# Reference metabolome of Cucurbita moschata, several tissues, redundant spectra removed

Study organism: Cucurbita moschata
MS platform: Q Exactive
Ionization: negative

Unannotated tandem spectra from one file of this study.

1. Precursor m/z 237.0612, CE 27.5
Product m/z: 57.0331 59.0125 71.0126 72.9919 74.0235 75.0075 76.0109 78.9579 83.0129 85.0284 87.0076 88.0110 100.0392 101.0233 129.0185 149.0608 177.0544 237.0605
rel_int: 3 4 5 3 2 10 2 3 1 5 100 2 2 2 17 1 2 4

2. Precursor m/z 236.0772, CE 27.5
Product m/z: 58.0285 59.0125 71.0126 72.9918 74.0235 75.0075 87.0076 88.0391 99.0074 100.0393 111.0077 129.0184 130.0499 146.0450 147.0289 200.0555 218.0667 236.0772
rel_int: 12 10 50 6 100 90 58 47 7 41 14 24 9 72 12 7 13 61

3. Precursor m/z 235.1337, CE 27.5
Product m/z: 59.0125 60.0157 65.0383 68.0241 71.0126 85.0284 94.0287 101.0230 125.0963 148.0520 149.0963 163.1121 164.1154 191.1438 207.1390 217.0615 217.1230 235.1337
rel_int: 100 1 3 3 4 2 4 1 2 1 2 31 2 14 1 3 2 31

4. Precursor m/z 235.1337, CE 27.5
Product m/z: 57.0333 59.0125 65.0384 66.0417 97.0647 123.0805 125.0962 126.0996 169.0863 173.1324 217.1227 235.1336
rel_int: 2 4 100 3 7 4 51 3 1 1 2 74

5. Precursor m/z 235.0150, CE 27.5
Product m/z: 66.0084 68.0241 69.0274 151.0755
rel_int: 1 100 1 4

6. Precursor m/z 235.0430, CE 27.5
Product m/z: 59.0124 65.0382 68.0241 79.9560 80.9639 120.0806 163.0754 171.0806 172.0843 220.0201 235.0429
rel_int: 1 1 5 25 1 1 1 29 3 1 100

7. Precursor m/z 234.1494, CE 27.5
Product m/z: 59.0125 60.0158 66.0084 68.0241 179.0704 207.1385 218.1180 234.1494
rel_int: 3 1 1 16 1 1 2 100

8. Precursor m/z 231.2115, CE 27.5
Product m/z: 59.0125 68.0395 124.1609 133.0906 166.8611 196.2455 203.1036 231.2112
rel_int: 13 2 2 2 2 2 2 100

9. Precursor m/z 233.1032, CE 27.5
Product m/z: 59.0126 74.9895 75.0073 93.0001 93.0335 134.9932 136.9722 149.0087 150.0087 159.0836 161.0632 188.9847 190.9875 215.0558 217.0717 218.0730 233.1032
rel_int: 20 6 2 5 2 6 2 72 3 2 4 1 1 2 100 8 92

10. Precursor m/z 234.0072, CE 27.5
Product m/z: 66.0084 68.0241 191.0011 234.0072
rel_int: 5 100 1 2

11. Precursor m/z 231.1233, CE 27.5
Product m/z: 59.0125 125.0595 125.0960 127.1119 151.1116 169.1226 170.1261 171.1018 172.1050 213.1124 231.1234
rel_int: 28 1 1 2 3 31 2 100 5 10 50

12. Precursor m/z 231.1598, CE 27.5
Product m/z: 57.0332 70.9336 127.1118 155.1427 171.1018 183.1380 195.1379 213.1490 229.1439 231.1597
rel_int: 1 1 3 1 4 1 1 4 3 100

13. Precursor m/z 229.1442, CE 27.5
Product m/z: 57.0332 71.0127 83.0490 85.0283 99.0075 125.0962 127.1118 155.1433 165.1272 167.1436 171.1018 183.1381 193.1227 209.1180 211.0978 211.1335 212.1371 229.1441
rel_int: 1 1 1 1 1 2 4 1 1 3 4 2 1 3 1 12 1 100

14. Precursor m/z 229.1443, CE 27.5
Product m/z: 57.0332 71.0126 129.0547 139.1117 165.1275 167.1433 168.1468 185.1540 211.1335 212.1371 229.1442
rel_int: 1 1 1 1 1 31 2 1 20 1 100

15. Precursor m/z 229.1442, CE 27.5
Product m/z: 57.0331 89.0708 125.0958 127.1117 167.1429 171.1017 183.1378 190.9399 209.1179 211.1338 229.1440
rel_int: 1 1 3 5 3 4 1 1 3 12 100

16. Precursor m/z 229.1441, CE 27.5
Product m/z: 57.0332 129.0546 165.1275 167.1433 168.1469 185.1539 211.1334 212.1369 229.1441
rel_int: 1 1 1 32 2 1 27 2 100

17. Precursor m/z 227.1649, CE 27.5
Product m/z: 58.0048 69.8794 73.0282 83.0492 84.0204 153.1277 155.1429 165.1278 171.1391 181.1230 183.1384 197.1542 199.1334 200.1379 209.1180 209.1538 225.1498 227.1647
rel_int: 4 3 1 1 1 2 1 4 1 2 9 2 29 2 9 3 1 100

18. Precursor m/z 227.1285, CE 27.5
Product m/z: 59.0124 71.0573 80.0257 81.0333 83.0490 84.0204 95.0491 125.0599 135.0807 163.1121 165.1279 181.1219 183.1380 191.1071 209.1178 210.1211 227.1287
rel_int: 2 1 2 2 9 4 1 1 1 6 5 1 1 1 100 8 9

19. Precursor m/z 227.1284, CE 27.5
Product m/z: 80.0255 81.0333 83.0490 84.0204 125.0597 163.1119 165.1275 191.1070 199.1332 209.1176 210.1209 227.1282
rel_int: 3 2 8 4 1 6 5 2 1 100 11 4

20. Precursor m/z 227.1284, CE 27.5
Product m/z: 165.1276 166.1312 183.1383 184.1414 209.1175 227.1284
rel_int: 18 1 100 8 2 18

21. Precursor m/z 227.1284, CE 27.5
Product m/z: 58.0045 59.0126 79.9561 80.0256 81.0331 83.0490 84.0204 139.1117 163.1118 165.1275 181.1228 183.1385 191.1068 199.1332 201.0776 209.1177 210.1211 227.1284
rel_int: 2 2 1 2 2 8 4 1 7 5 2 1 1 9 1 100 9 22

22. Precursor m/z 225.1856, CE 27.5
Product m/z: 55.9029 59.0124 65.0018 93.0334 136.9875 137.0238 165.0169 207.1013 208.9759 225.1857
rel_int: 6 11 13 20 10 9 6 11 10 100

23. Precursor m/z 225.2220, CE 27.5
Product m/z: 55.0175 93.0332 136.9876 197.1906 221.1907 223.2063 225.2220
rel_int: 1 1 1 2 1 8 100

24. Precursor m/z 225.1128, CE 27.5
Product m/z: 57.0332 59.0126 81.0334 93.0336 121.0649 123.0443 133.0646 135.0446 145.0649 149.0235 163.0756 163.1117 165.0555 165.0916 166.0504 181.0871 181.1224 225.1128
rel_int: 3 100 3 2 2 3 3 4 7 2 2 3 2 5 4 2 3 30

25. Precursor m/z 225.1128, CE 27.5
Product m/z: 57.0332 59.0125 70.9288 71.0488 81.0335 87.0439 93.0334 95.0492 107.0494 109.0649 123.0805 124.0840 163.1121 165.0913 181.1228 183.1019 207.1026 225.1126
rel_int: 3 100 2 7 2 11 2 9 3 4 31 2 10 3 2 2 4 13

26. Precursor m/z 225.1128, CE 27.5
Product m/z: 57.0332 59.0125 60.0159 83.0490 97.0647 135.0804 147.0806 163.1120 165.0911 181.1228 225.1127
rel_int: 1 100 1 1 2 1 3 1 3 1 29

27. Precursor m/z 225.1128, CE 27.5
Product m/z: 57.0332 59.0125 60.0158 68.0241 71.0489 81.0333 87.0439 95.0491 97.0649 107.0491 109.0646 123.0806 163.1121 165.0911 181.1229 183.1027 207.1017 225.1129
rel_int: 3 100 2 2 9 2 8 7 2 2 3 40 9 2 3 2 3 19

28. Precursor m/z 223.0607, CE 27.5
Product m/z: 93.0333 121.0284 135.0444 137.0235 149.0234 150.0266 152.0105 163.0391 164.0469 165.0183 167.0338 169.0499 179.0703 193.0136 194.0163 208.0372 209.0410 223.0608
rel_int: 21 31 13 4 64 4 18 20 35 15 3 9 12 75 4 100 8 51

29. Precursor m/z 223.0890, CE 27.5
Product m/z: 59.0125 71.0125 83.0127 95.9436 101.0236 110.9995 154.9896 165.0099 179.1422 189.2307 193.0134 195.1387 205.1220 208.0372 223.0889
rel_int: 18 4 2 2 3 19 6 5 2 2 7 3 3 7 100

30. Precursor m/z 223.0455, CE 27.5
Product m/z: 55.0177 57.0332 59.0124 71.0125 71.0461 72.9916 75.0077 83.0125 84.0204 85.0283 99.0077 111.0076 125.0235 129.0184 147.0290 191.0191 205.0350 223.0455
rel_int: 4 10 11 16 5 9 8 9 4 100 5 7 5 10 7 9 5 8

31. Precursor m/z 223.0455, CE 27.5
Product m/z: 55.0176 57.0333 59.0125 71.0126 72.9919 75.0074 83.0126 84.0204 85.0283 86.0315 89.0230 111.0078 129.0187 143.0340 147.0288 191.0189 205.0345 223.0450
rel_int: 4 10 11 11 5 7 8 3 100 3 4 5 5 4 4 13 3 8

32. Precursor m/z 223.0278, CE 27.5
Product m/z: 59.0125 59.9659 74.9895 75.9607 93.0001 93.9996 149.0087 150.0086 150.9881 193.0133 195.1382 206.9964 207.9977 208.0365 223.0279
rel_int: 2 1 12 1 12 1 13 1 1 1 1 5 1 1 100

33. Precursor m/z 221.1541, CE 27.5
Product m/z: 59.0125 69.0333 83.0489 121.0289 124.0392 135.0076 149.1325 163.0026 177.0399 177.0546 177.1280 177.1642 190.9979 203.1429 205.0722 206.0213 207.0253 221.1543
rel_int: 20 1 2 1 3 2 2 5 2 2 1 4 21 5 3 15 1 100

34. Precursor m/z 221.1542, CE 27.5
Product m/z: 59.0125 94.0285 124.0393 127.0754 135.0078 149.0603 151.0753 163.0029 164.0833 177.0546 178.9846 190.9981 192.0010 205.1241 206.0215 206.1267 207.1388 221.1542
rel_int: 7 1 1 1 1 1 1 2 2 1 1 8 1 1 9 1 3 100

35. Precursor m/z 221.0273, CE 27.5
Product m/z: 59.0125 79.9560 157.0650 158.0683 177.1274 221.0272
rel_int: 2 24 29 2 1 100

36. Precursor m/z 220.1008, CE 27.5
Product m/z: 59.0125 80.9643 87.0263 131.0522 133.0682 134.0715 220.1012
rel_int: 5 2 2 1 100 4 3

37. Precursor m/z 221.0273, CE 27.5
Product m/z: 57.0333 59.0125 71.0125 73.0282 79.9560 85.0284 101.0233 113.0235 156.0570 157.0649 158.0683 161.0964 177.1280 206.0197 206.0947 221.0272
rel_int: 1 5 2 1 23 1 1 1 1 28 2 1 1 1 1 100

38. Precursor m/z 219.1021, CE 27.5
Product m/z: 59.0125 61.9870 63.9611 80.9638 83.0490 84.0204 85.0646 93.0333 94.0368 95.0490 107.0491 111.0442 112.0519 113.0598 125.0598 133.0283 176.0467 219.1024
rel_int: 2 2 4 4 2 16 4 100 4 18 2 2 13 14 6 2 2 13

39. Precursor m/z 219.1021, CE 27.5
Product m/z: 59.0125 61.9870 93.0333 94.0367 95.0126 108.0202 136.0157 137.0233 138.0267 174.9689 219.1020
rel_int: 3 3 100 4 3 3 4 87 5 1 53

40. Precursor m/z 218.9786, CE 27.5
Product m/z: 79.9560 80.9639 111.9283 137.0056 138.0091 139.0213 218.9786
rel_int: 6 100 1 47 2 12 13

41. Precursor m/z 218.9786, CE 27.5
Product m/z: 63.9609 79.9560 80.9639 111.9284 137.0056 138.0089 139.0213 140.0245 218.9787
rel_int: 1 7 100 1 49 2 13 1 12

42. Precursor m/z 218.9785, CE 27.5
Product m/z: 79.9560 80.9639 88.0392 111.9284 137.0056 138.0091 139.0213 218.9785
rel_int: 7 100 1 1 47 2 13 15

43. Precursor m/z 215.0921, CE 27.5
Product m/z: 59.0125 65.0132 65.9972 78.8959 84.0440 97.0649 119.0238 125.0961 127.1118 143.1067 144.0085 145.0397 153.0919 161.0834 171.0189 171.1019 188.0456 215.0918
rel_int: 5 4 4 3 3 3 3 8 4 6 27 3 3 3 3 100 4 54

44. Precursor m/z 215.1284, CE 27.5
Product m/z: 57.0331 125.0959 144.0081 151.1120 153.1276 154.1310 171.1383 172.0519 197.1176 198.1211 200.0472 215.1282
rel_int: 1 1 1 1 49 4 1 1 35 3 7 100

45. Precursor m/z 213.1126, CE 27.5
Product m/z: 57.0332 59.0125 65.0130 79.9561 83.0489 111.0804 123.0805 124.0839 125.0961 137.0963 139.1119 140.1153 151.1120 153.0914 167.1064 169.1228 185.1174 213.1127
rel_int: 5 1 1 1 1 9 47 3 5 11 72 5 11 2 2 7 1 100

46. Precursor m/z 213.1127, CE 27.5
Product m/z: 151.1119 152.1148 169.1225 170.1260 213.1126
rel_int: 14 1 100 7 13

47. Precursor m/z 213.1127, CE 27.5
Product m/z: 151.1119 152.1150 169.1225 170.1261 213.1127
rel_int: 14 1 100 7 17

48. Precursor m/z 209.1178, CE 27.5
Product m/z: 59.0124 70.8762 121.0285 122.0315 124.0396 165.1279 181.1222 209.1177
rel_int: 1 1 8 1 1 1 1 100

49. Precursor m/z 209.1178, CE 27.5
Product m/z: 57.0331 59.0125 60.0158 80.0256 81.0334 85.0283 94.0288 97.0647 109.0649 121.0285 124.0397 165.1275 209.1178
rel_int: 2 100 1 1 2 1 1 1 5 14 2 6 15

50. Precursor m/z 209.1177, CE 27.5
Product m/z: 57.0332 59.0125 60.0158 81.0333 97.0648 109.0647 121.0284 124.0395 165.1271 209.1175
rel_int: 2 100 1 1 2 3 6 2 4 17

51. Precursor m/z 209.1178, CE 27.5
Product m/z: 59.0124 70.8762 121.0285 122.0315 124.0396 165.1279 181.1222 209.1177
rel_int: 1 1 8 1 1 1 1 100

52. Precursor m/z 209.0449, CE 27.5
Product m/z: 57.0332 59.0124 71.0125 85.0282 91.0177 105.0335 121.0284 122.0317 124.0395 151.0390 161.0235 176.0469 179.0341 180.0379 191.0194 191.0704 194.0577 209.0457
rel_int: 2 3 5 12 2 4 100 5 2 9 21 10 31 2 2 3 25 9

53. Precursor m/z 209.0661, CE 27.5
Product m/z: 55.0177 57.0333 59.0125 71.0126 72.9919 73.0281 83.0126 84.0206 85.0283 87.0075 89.0232 99.0076 111.0076 129.0184 133.0134 159.0293 191.0199 209.0661
rel_int: 4 30 26 25 5 4 8 8 100 24 8 4 8 33 5 7 5 49

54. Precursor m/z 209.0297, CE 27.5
Product m/z: 57.0332 59.0125 71.0125 72.9918 75.0075 83.0124 84.0204 85.0282 86.0315 87.0074 89.0231 111.0077 115.0029 129.0183 133.0131 147.0288 191.0190 209.0296
rel_int: 14 12 33 10 6 3 3 100 3 3 8 6 3 7 10 3 25 24

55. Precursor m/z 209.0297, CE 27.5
Product m/z: 57.0332 59.0125 71.0125 72.9917 75.0075 83.0128 85.0282 86.0317 87.0074 89.0230 111.0075 115.0024 121.0282 124.0391 129.0182 133.0134 191.0190 209.0291
rel_int: 13 14 31 6 6 3 100 3 4 7 5 4 4 8 8 13 21 16

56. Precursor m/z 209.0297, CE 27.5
Product m/z: 55.0176 57.0332 59.0125 71.0125 72.9918 75.0074 83.0125 84.0204 85.0282 86.0316 87.0075 89.0231 111.0076 129.0183 133.0132 147.0291 191.0191 209.0299
rel_int: 3 20 19 31 6 6 4 5 100 3 9 9 6 15 9 3 16 16

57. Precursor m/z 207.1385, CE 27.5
Product m/z: 57.0332 59.0126 69.0333 95.0487 109.0648 121.0647 133.0650 137.0962 139.0755 149.0961 165.1279 177.0185 189.1277 192.0059 192.0429 192.1149 193.1184 207.1384
rel_int: 100 5 11 3 19 6 5 27 6 7 5 5 5 4 4 59 5 81

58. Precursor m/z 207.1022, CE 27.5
Product m/z: 57.0333 59.0126 79.0540 81.0335 93.0334 95.0491 107.0492 109.0647 119.0492 121.0649 137.0961 163.1121 164.1151 177.0186 192.0058 192.0421 192.1153 207.1022
rel_int: 8 12 2 5 65 21 17 5 3 4 2 100 7 5 5 4 4 24

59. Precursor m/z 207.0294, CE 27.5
Product m/z: 93.0335 119.0493 120.0526 135.0446 163.0395 177.0189 192.0053 192.0425 207.0294
rel_int: 1 100 6 1 8 2 1 3 24

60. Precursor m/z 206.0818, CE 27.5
Product m/z: 58.0285 65.9972 70.0285 72.0079 82.0398 91.0541 119.0492 135.0440 147.0442 163.0027 163.0390 164.0709 165.0743 177.0177 190.9976 192.0056 192.0423 206.0817
rel_int: 35 3 14 7 2 5 28 4 36 4 3 100 7 4 4 4 3 30

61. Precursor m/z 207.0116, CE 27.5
Product m/z: 59.0125 70.0021 79.9560 119.0492 135.0437 143.0493 144.0529 149.0232 177.0185 192.0421 207.0115
rel_int: 1 1 25 1 1 36 2 1 1 1 100

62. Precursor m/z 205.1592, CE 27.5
Product m/z: 161.0235 162.8926 189.1281 190.9980 205.1591
rel_int: 1 1 2 1 100

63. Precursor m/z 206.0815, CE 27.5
Product m/z: 58.0285 59.0125 70.0286 72.0077 91.0540 93.0334 107.0492 119.0487 130.0413 135.0443 146.0604 147.0442 162.0550 164.0708 165.0739 177.0181 192.0416 206.0817
rel_int: 36 3 14 5 6 3 5 5 4 15 7 36 3 100 8 4 3 42

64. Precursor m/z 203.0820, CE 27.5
Product m/z: 59.0125 65.0131 65.9971 72.0078 74.0234 91.0287 109.0393 116.0495 117.0528 130.0648 134.0352 142.0652 143.0689 159.0918 161.0461 176.0455 186.0550 203.0818
rel_int: 4 1 2 23 36 1 1 100 6 3 2 28 2 18 2 2 5 58

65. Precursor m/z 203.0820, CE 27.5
Product m/z: 72.0078 74.0234 116.0495 117.0528 130.0652 142.0652 143.0687 157.0773 159.0919 161.0470 186.0551 203.0820
rel_int: 25 35 100 5 4 29 2 1 17 1 3 53

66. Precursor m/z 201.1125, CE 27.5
Product m/z: 59.0125 60.0159 65.0132 65.9972 69.0333 85.0283 91.0290 97.0647 125.0960 127.1117 132.0558 133.0400 139.1119 155.1070 171.1017 174.0666 183.1021 201.1127
rel_int: 100 1 2 1 5 20 1 30 2 2 2 1 2 2 1 2 3 33

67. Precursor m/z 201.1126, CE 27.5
Product m/z: 57.0332 59.0125 111.0803 137.0960 139.1118 140.1152 157.1223 183.1019 184.1051 201.1125
rel_int: 8 4 6 3 100 7 2 40 4 88

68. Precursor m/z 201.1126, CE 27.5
Product m/z: 57.0332 59.0125 65.0132 82.0397 97.0646 99.9244 123.0804 125.0961 126.0996 127.1116 132.0555 139.1119 141.9353 159.0139 169.0866 174.0662 175.0614 201.1125
rel_int: 5 36 2 2 14 4 8 100 6 3 2 2 5 2 3 2 2 35

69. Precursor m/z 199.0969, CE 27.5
Product m/z: 137.0963 155.1068 156.1102 172.0511 199.0970
rel_int: 6 100 6 1 9

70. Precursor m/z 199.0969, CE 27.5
Product m/z: 137.0962 155.1068 156.1101 181.0859 199.0969
rel_int: 6 100 7 1 7

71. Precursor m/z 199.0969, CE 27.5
Product m/z: 57.0331 59.0125 65.0132 83.0489 106.0400 130.0400 137.0962 141.1277 155.1068 156.1103 157.0512 169.1226 172.0508 173.0460 181.0861 199.0969
rel_int: 1 2 1 5 1 1 11 2 100 8 1 4 1 1 3 18

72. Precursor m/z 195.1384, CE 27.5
Product m/z: 109.0647 110.0676 111.0806 122.0361 125.0960 135.1167 138.0680 151.1118 160.8413 167.1432 168.1468 179.1070 195.1384
rel_int: 4 1 4 1 1 1 1 1 17 7 1 5 100

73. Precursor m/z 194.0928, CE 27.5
Product m/z: 69.0080 81.0208 82.0287 96.0191 109.0157 109.0270 110.0354 111.0807 122.0963 124.0757 137.0222 138.0913 139.0751 141.0167 152.9163 165.0904 179.0690 194.0928
rel_int: 1 10 1 8 9 24 1 1 2 3 4 1 1 2 1 1 1 100

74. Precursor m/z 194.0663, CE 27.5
Product m/z: 57.0333 59.0125 71.0125 72.9917 75.0074 85.0282 87.0074 88.0391 89.0231 101.0233 105.0182 129.0182 140.0343 147.0294 158.0449 176.0560 177.0395 194.0661
rel_int: 4 21 11 11 100 6 15 5 5 4 13 12 4 5 3 9 6 50
